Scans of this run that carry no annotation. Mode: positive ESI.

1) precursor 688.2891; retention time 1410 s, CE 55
dominant (> 40 %)	55.9735 61.9710 120.2131 305.4789 657.2963

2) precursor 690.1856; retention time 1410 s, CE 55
dominant (> 40 %)	263.8228 280.8737 351.9776 467.0532

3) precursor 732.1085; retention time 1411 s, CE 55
dominant (> 40 %)	131.1652 160.9243 207.1860 339.9657

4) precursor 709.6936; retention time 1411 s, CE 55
dominant (> 40 %)	64.5493 106.4671 118.4832 119.3480 129.5781 138.1456 144.7119 152.7348 374.7327 489.1819

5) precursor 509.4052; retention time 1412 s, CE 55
dominant (> 40 %)	54.3634 56.3663 99.1317 115.1869 137.7059 213.9771 436.8454

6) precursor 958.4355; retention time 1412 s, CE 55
dominant (> 40 %)	90.0063 104.1317 153.8228 280.2449 424.3170 545.6520

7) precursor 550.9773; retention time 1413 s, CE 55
dominant (> 40 %)	56.9436 83.1101 158.9860 176.8036 217.2439

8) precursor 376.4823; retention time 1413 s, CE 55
dominant (> 40 %)	50.0157 52.9594 59.7446 85.7183 91.1271 116.5682 142.4111 152.5950 229.2941

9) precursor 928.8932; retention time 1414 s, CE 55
dominant (> 40 %)	73.9201 201.2289 268.3152 312.3045 754.1039 842.6188 898.0535

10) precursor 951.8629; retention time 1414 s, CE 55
dominant (> 40 %)	322.8288 326.0945 690.9484 723.0343 887.2847

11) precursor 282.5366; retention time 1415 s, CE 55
dominant (> 40 %)	52.0865 54.9401 56.5176 65.7967 68.2672 92.5806 136.6992 147.6180 151.6967 154.6212 211.9126

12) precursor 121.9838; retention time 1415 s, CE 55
dominant (> 40 %)	59.4652 78.2412 90.4325 91.6333 97.1474 102.8606 110.0852

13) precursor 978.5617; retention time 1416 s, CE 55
dominant (> 40 %)	91.9516 123.0881 126.0332 275.8037 296.1013 414.3618 452.3847

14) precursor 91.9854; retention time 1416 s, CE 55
dominant (> 40 %)	72.2766

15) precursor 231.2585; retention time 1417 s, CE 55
dominant (> 40 %)	51.8742 53.6117 57.0451 58.3584 66.3190 125.4129 135.2025 170.0053 187.9039 189.4018 190.5676 216.4317

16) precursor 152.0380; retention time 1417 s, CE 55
dominant (> 40 %)	52.9196 54.0659 72.0243 74.8756

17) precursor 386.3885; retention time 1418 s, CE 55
dominant (> 40 %)	58.9325 264.0689 366.7684

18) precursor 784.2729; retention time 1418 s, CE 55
dominant (> 40 %)	124.8987 270.9492 285.7125 420.7420 673.4958

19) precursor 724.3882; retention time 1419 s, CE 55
dominant (> 40 %)	52.9386 73.9702 212.1848 235.0819 309.2036 480.2417 612.6275

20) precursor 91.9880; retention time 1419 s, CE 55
dominant (> 40 %)	57.4003 83.2822 87.5084

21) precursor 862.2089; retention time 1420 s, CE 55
dominant (> 40 %)	75.0577 92.0028 165.8843 195.9092 200.8981 421.5012 628.5377

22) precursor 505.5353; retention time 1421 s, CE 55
dominant (> 40 %)	58.5856 60.1554 78.6360 195.7678 330.9751

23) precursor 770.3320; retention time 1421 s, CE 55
dominant (> 40 %)	60.8040 66.5951 73.7120 149.2007 281.6512 489.1715 659.2125

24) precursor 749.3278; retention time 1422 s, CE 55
dominant (> 40 %)	104.6305 238.5565 300.5039 318.9309 331.2899 588.4290

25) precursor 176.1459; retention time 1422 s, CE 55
dominant (> 40 %)	51.0140 125.8363 141.1568 174.1425

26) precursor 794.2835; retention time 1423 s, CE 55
dominant (> 40 %)	251.1024 280.7502 451.6624 539.1051 542.4127 627.6555

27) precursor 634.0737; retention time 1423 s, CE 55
dominant (> 40 %)	58.9898 79.0117 122.8394 216.9737 248.1979 283.0205 283.0717 500.0768 615.7684

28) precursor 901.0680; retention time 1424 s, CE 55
dominant (> 40 %)	105.0992 127.8303 340.9692 404.2090 420.1862 599.4344

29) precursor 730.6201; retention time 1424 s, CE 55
dominant (> 40 %)	220.8716 474.7309 511.5467 511.6236 544.2729

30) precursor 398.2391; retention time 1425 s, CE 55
dominant (> 40 %)	56.5510 58.1346 68.1856 90.1194 133.9794 170.9589

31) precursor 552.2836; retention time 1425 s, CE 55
dominant (> 40 %)	71.3482 164.2531 335.6903 468.6019 478.4023

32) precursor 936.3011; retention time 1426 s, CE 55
dominant (> 40 %)	67.0340 67.8893 113.0503 139.0853 175.2177 182.9910 374.3102 564.2396 716.2849

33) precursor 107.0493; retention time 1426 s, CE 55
dominant (> 40 %)	51.0262 91.0166 91.9857 103.9871

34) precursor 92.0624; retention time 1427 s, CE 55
dominant (> 40 %)	53.0554 55.3531 55.5698 66.5386 67.9677

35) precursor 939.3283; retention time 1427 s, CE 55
dominant (> 40 %)	65.0439 65.7149 70.6802 97.3276 191.3387 194.2170

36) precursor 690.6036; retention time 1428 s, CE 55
dominant (> 40 %)	223.7449 267.1385 484.5036 603.2803

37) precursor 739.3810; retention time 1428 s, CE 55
dominant (> 40 %)	60.9196 70.0826 349.2261 490.7443 555.5125

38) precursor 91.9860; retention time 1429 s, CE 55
dominant (> 40 %)	50.6306 59.9564 65.7629 66.7070 78.4582

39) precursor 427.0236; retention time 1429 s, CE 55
dominant (> 40 %)	71.9279 85.3853 87.4763 118.9665 151.7163 173.7818 269.2199 271.3720 359.4849

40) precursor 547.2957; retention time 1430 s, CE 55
dominant (> 40 %)	53.9271 55.6904 55.7992 130.8958 257.1418 317.6401

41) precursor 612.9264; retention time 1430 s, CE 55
dominant (> 40 %)	56.7391 90.9235 117.3329 262.6363 308.1271 584.8288

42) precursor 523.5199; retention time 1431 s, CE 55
dominant (> 40 %)	75.8749 81.5268 99.4765 367.5301

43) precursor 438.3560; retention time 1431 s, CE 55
dominant (> 40 %)	50.3906 55.0068 57.6250 67.2034 68.3857 146.6072 196.1844 239.5494 334.1833

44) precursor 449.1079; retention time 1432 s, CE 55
dominant (> 40 %)	71.9181 82.8892 88.9003 96.8883 267.1871 380.9250

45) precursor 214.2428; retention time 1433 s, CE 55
dominant (> 40 %)	63.8897 94.0072 170.8774 174.1537

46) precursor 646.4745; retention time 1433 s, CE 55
dominant (> 40 %)	52.4888 53.8148 63.8419 66.4529 76.6651 89.0080 269.3723 540.5958 577.3409

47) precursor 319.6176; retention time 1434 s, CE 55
dominant (> 40 %)	91.0842 91.2948 93.2346 129.3199 196.9491

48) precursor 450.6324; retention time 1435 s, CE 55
dominant (> 40 %)	61.0242 74.5260 86.3853 91.5143 126.3723 146.5307 181.2987 269.2390

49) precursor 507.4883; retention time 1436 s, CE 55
dominant (> 40 %)	72.1669 88.6087 99.9259 160.8116

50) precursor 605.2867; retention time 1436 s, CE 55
dominant (> 40 %)	122.9078 189.8666 193.9117 218.2149 334.3152 340.1010 531.2625

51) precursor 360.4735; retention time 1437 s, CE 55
dominant (> 40 %)	108.6111 133.2713 151.2353 203.5113

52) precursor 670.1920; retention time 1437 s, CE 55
dominant (> 40 %)	89.0552 110.9998 179.0757 223.1059 589.6335

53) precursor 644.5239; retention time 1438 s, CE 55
dominant (> 40 %)	65.6784 83.3538 84.5620 229.4417 332.8903

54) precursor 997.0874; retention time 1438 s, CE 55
dominant (> 40 %)	72.0995 92.0776 93.9502 112.0199 124.1670 267.8434 357.1423 487.3796 834.6448

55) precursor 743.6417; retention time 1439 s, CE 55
dominant (> 40 %)	141.9258 219.1366 262.2062 275.0506 604.2946

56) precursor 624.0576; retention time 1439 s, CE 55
dominant (> 40 %)	58.4506 74.4418 79.1249 82.8289 102.4855 104.6248 108.8617 272.0472 550.7258

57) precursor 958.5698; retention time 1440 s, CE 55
dominant (> 40 %)	117.1334 127.8660 280.9519 282.2554 781.0825

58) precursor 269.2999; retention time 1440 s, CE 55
dominant (> 40 %)	50.5582 57.1140 59.0982 61.3046 82.6498 89.4757 89.6436 111.3662 111.3747 129.2638 149.1833 163.9904 247.2246

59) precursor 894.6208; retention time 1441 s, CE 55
dominant (> 40 %)	150.1954 167.0687 235.8320 279.8810 325.9993 711.8069

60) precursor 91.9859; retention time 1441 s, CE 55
dominant (> 40 %)	69.8356 84.5490

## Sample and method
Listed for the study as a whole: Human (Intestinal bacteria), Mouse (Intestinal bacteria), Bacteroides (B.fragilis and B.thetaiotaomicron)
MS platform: Thermo Q-Exactive HF
Study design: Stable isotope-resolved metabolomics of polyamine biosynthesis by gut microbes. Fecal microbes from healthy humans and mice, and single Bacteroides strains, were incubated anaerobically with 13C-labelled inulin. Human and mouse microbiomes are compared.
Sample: time: 24 h; treatment: 13C-labelled inulin tracer; material: culture medium supernatant; method: Fmoc-derivatization-LC-HRMS
Title: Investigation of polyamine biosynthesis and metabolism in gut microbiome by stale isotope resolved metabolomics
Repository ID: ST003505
